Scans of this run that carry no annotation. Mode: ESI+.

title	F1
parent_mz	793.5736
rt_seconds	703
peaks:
793.582  100
708.612  26
725.602  11
511.327  10
775.636  6
384.315  5
355.314  4
493.373  3
604.541  1
//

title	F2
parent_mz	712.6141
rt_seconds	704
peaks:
667.616  100
645.637  68
384.321  68
681.634  61
649.655  49
386.334  46
667.650  45
712.608  41
667.595  30
649.605  30
//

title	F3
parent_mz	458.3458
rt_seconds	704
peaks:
441.315  100
165.086  28
247.207  23
133.088  21
441.340  15
315.166  7
45.037  5
89.064  3
//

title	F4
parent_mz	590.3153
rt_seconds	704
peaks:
573.286  100
573.393  30
373.182  18
177.113  10
89.063  9
173.080  7
133.100  6
573.332  6
227.125  5
201.113  4
//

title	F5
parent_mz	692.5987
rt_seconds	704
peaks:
692.601  100
513.517  57
647.607  35
164.090  27
151.061  15
303.283  11
674.653  10
664.575  10
303.290  9
513.540  7
//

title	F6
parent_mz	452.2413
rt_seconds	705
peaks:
80.051  100
435.267  11
108.052  9
181.085  6
91.056  5
183.095  4
167.096  4
133.064  3
//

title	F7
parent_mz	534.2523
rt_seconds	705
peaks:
517.220  100
173.079  44
534.256  21
155.076  11
60.084  8
155.066  4
//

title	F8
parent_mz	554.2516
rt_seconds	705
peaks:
536.540  100
80.049  58
469.252  26
371.101  25
266.999  23
312.315  21
145.064  19
536.513  18
294.314  18
284.291  18
//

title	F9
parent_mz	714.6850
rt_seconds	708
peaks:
714.682  100
696.644  62
386.340  44
669.621  37
663.577  33
74.097  32
403.366  15
551.502  14
697.644  13
467.465  13
//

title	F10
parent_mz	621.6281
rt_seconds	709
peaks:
621.619  100
383.398  23
355.365  22
366.367  7
100.112  7
334.249  4
338.331  3
338.345  2
384.398  2
335.244  2
//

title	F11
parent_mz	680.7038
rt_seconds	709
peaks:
645.622  100
621.626  71
381.382  36
663.629  24
364.353  15
355.368  14
509.495  12
663.452  12
383.387  7
100.114  7
//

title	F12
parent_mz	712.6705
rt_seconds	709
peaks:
667.611  100
712.663  51
386.343  40
384.320  18
403.370  17
401.359  16
649.646  14
694.614  12
355.301  9
680.559  9
//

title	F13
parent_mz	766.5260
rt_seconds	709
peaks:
766.521  100
631.457  26
136.061  17
631.481  10
749.506  9
577.507  9
647.646  7
667.596  5
665.677  4
102.128  4
//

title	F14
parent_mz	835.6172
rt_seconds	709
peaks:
195.036  100
835.605  49
723.598  17
116.968  15
667.607  11
134.975  4
//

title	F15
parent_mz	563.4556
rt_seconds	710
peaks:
276.232  100
360.328  65
546.271  61
155.066  24
563.460  23
318.277  21
178.162  19
173.075  19
282.283  12
297.192  8
//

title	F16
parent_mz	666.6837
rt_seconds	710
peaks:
648.645  100
621.633  36
382.382  13
384.401  11
381.389  9
648.582  8
383.402  8
366.373  8
100.113  6
663.578  6
//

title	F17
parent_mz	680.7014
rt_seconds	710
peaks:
645.625  100
621.627  94
381.384  27
663.632  26
644.616  22
383.401  20
355.365  15
364.352  12
662.627  11
100.114  9
//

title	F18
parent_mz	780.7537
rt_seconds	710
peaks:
681.647  100
663.623  71
645.646  60
681.671  36
723.588  18
195.037  9
645.622  8
114.126  7
381.399  6
//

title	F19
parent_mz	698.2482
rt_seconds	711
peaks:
618.541  100
680.612  76
698.247  50
295.098  43
662.595  36
509.506  34
667.626  32
207.032  28
221.084  28
680.644  27
//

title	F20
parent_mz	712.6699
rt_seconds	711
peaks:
667.602  100
712.661  61
386.338  54
384.322  39
667.662  29
401.351  27
667.638  22
649.628  13
403.357  12
694.628  10
//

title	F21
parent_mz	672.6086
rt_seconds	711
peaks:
672.612  100
654.600  51
386.346  15
641.586  10
163.073  8
636.573  7
358.318  6
324.330  5
310.309  5
384.326  4
//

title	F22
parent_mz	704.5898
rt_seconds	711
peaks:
164.093  100
669.616  56
668.603  35
687.625  14
386.334  13
387.343  13
385.326  12
388.348  11
402.350  7
403.363  7
//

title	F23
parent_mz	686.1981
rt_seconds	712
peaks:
668.614  100
386.342  49
387.346  33
669.618  22
403.366  19
385.329  18
384.325  15
641.582  12
402.355  11
401.353  10
//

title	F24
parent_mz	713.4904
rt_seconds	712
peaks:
695.640  100
466.456  92
484.468  69
695.619  65
414.378  46
668.601  40
386.331  39
401.349  39
387.344  38
384.325  36
//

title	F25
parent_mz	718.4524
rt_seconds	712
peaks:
665.590  100
701.612  49
384.323  38
401.349  34
683.600  22
355.293  4
//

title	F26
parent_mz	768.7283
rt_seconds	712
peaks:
384.323  100
665.599  63
401.350  36
367.299  24
718.563  23
355.293  21
665.571  12
102.131  9
768.739  8
506.472  6
//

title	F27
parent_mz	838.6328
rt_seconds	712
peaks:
838.635  100
565.545  4
//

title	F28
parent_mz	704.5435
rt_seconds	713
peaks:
704.542  100
164.093  14
668.603  8
669.615  7
687.631  3
386.335  2
387.342  2
403.363  2
402.351  2
385.331  1
//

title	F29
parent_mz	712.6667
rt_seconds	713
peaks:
667.604  100
704.620  60
386.340  55
164.091  44
704.540  40
649.656  30
667.636  29
645.615  22
384.326  20
681.637  18
//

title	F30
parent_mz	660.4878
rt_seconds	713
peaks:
643.607  100
660.492  45
387.339  45
388.337  22
643.460  17
163.078  16
575.235  15
388.361  12
359.309  12
89.064  11
//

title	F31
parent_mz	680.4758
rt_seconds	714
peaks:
621.622  100
663.467  47
680.486  43
607.403  43
358.318  42
551.314  39
662.643  38
663.436  35
662.610  33
495.262  30
//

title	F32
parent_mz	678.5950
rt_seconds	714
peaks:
678.592  100
661.455  16
660.576  5
620.540  4
549.484  3
647.646  2
95.087  2
352.307  2
247.215  1
109.099  1
//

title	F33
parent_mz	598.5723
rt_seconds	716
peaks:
580.557  100
598.564  77
363.263  24
312.328  9
109.099  5
//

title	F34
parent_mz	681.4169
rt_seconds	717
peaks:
645.626  100
381.383  39
663.639  26
364.359  11
681.417  11
100.113  5
//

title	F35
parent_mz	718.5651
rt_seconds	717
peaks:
665.594  100
701.616  48
384.326  40
401.351  31
683.609  22
718.564  14
355.299  6
//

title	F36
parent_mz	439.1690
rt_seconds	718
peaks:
318.279  100
276.234  93
133.064  88
80.051  77
91.053  61
360.325  57
353.132  53
371.148  50
354.146  39
107.049  37
//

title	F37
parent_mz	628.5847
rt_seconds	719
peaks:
610.567  100
628.594  67
610.596  21
300.292  12
593.557  11
282.286  9
592.561  8
282.274  8
467.401  7
326.352  6
//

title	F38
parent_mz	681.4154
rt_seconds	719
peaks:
645.626  100
381.383  39
663.636  33
681.413  9
364.357  8
100.113  5
//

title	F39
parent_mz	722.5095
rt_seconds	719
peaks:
381.387  100
645.617  60
364.356  16
705.510  14
663.462  14
663.619  13
669.633  11
495.244  10
705.643  10
681.492  10
//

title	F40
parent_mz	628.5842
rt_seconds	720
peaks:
628.587  100
610.568  77
592.538  16
592.566  10
282.281  10
203.135  9
562.566  9
300.281  9
610.451  8
265.259  7
//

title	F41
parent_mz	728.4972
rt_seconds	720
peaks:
643.519  100
647.627  90
669.620  67
665.607  62
683.668  61
665.651  38
565.518  35
683.638  34
386.345  32
647.609  29
//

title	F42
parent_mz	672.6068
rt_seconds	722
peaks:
654.610  100
672.600  71
654.575  41
654.559  34
655.588  32
655.649  27
293.293  24
372.335  24
636.607  13
344.324  13
//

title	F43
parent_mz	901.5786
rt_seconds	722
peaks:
901.570  100
591.259  62
623.281  20
869.554  15
623.310  8
563.271  8
531.240  7
559.234  6
622.289  3
531.200  3
//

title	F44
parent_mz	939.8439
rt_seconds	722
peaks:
639.580  100
939.830  70
358.309  16
401.356  15
384.327  14
375.340  9
921.833  6
375.323  3
//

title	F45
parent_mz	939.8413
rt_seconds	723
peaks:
639.577  100
375.337  17
358.316  14
401.357  12
384.326  7
921.804  6
921.856  5
//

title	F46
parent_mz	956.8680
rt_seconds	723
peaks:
639.580  100
939.837  94
921.823  19
939.880  14
375.336  12
401.354  10
384.330  9
358.322  6
358.305  5
940.826  4
//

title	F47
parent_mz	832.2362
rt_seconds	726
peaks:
832.234  100
355.069  75
281.051  29
221.084  13
341.018  13
429.087  11
415.034  10
503.101  9
266.998  8
147.066  5
//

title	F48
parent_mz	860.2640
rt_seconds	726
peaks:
860.269  100
355.086  33
648.622  22
355.071  20
341.014  16
281.052  14
147.070  14
281.045  10
46.067  8
158.158  7
//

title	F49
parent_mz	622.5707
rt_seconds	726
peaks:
622.567  100
350.332  69
360.318  56
276.236  33
563.441  29
604.554  27
332.319  27
350.355  23
395.186  22
355.359  18
//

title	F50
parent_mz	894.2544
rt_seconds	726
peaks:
80.051  100
724.620  44
565.577  12
701.638  11
565.549  7
724.590  6
231.183  3
//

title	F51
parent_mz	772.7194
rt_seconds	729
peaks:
695.649  100
665.602  59
667.595  47
772.713  45
401.350  44
384.327  35
695.617  32
713.658  29
687.631  25
713.634  19
//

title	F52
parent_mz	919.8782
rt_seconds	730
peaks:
619.614  100
919.884  75
901.861  28
381.385  14
645.628  11
355.371  10
338.336  5
619.557  5
901.925  5
364.355  3
//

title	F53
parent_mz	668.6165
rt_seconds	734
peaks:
668.611  100
650.594  46
650.627  40
650.662  34
282.280  23
384.327  19
632.587  16
387.345  16
646.588  9
651.624  8
//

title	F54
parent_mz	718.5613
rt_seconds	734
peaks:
665.594  100
701.615  48
384.326  39
401.351  33
683.604  23
718.561  11
355.299  5
//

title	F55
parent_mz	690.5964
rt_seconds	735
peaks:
690.602  100
673.472  15
637.565  11
605.522  11
655.584  10
676.576  8
388.342  4
676.553  4
373.311  3
673.568  3
//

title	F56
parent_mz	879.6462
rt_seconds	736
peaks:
195.036  100
879.635  91
667.609  24
685.623  16
116.967  11
602.513  5
601.542  5
809.467  4
286.986  3
//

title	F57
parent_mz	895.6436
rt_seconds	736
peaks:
895.646  100
195.036  89
701.619  55
665.590  41
683.609  14
116.969  7
401.359  6
683.639  4
384.327  4
401.337  3
//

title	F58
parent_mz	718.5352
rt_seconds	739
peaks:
665.593  100
701.615  51
384.325  39
401.351  33
683.606  23
355.297  3
//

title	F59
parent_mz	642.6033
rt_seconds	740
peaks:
624.582  100
642.596  39
606.580  30
300.294  13
606.553  12
276.232  11
268.265  11
264.266  8
563.468  7
282.275  6
//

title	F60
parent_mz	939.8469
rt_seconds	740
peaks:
665.593  100
939.851  62
401.353  23
384.325  21
921.797  12
921.839  10
639.579  10
683.609  8
639.595  4
//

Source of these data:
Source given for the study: unidentified soil organisms
Instrument: TripleTOF 5600
Material: soil
Method: positive mode, TripleTOF 5600
Project: Nitrogen deposition soil samples
Accession: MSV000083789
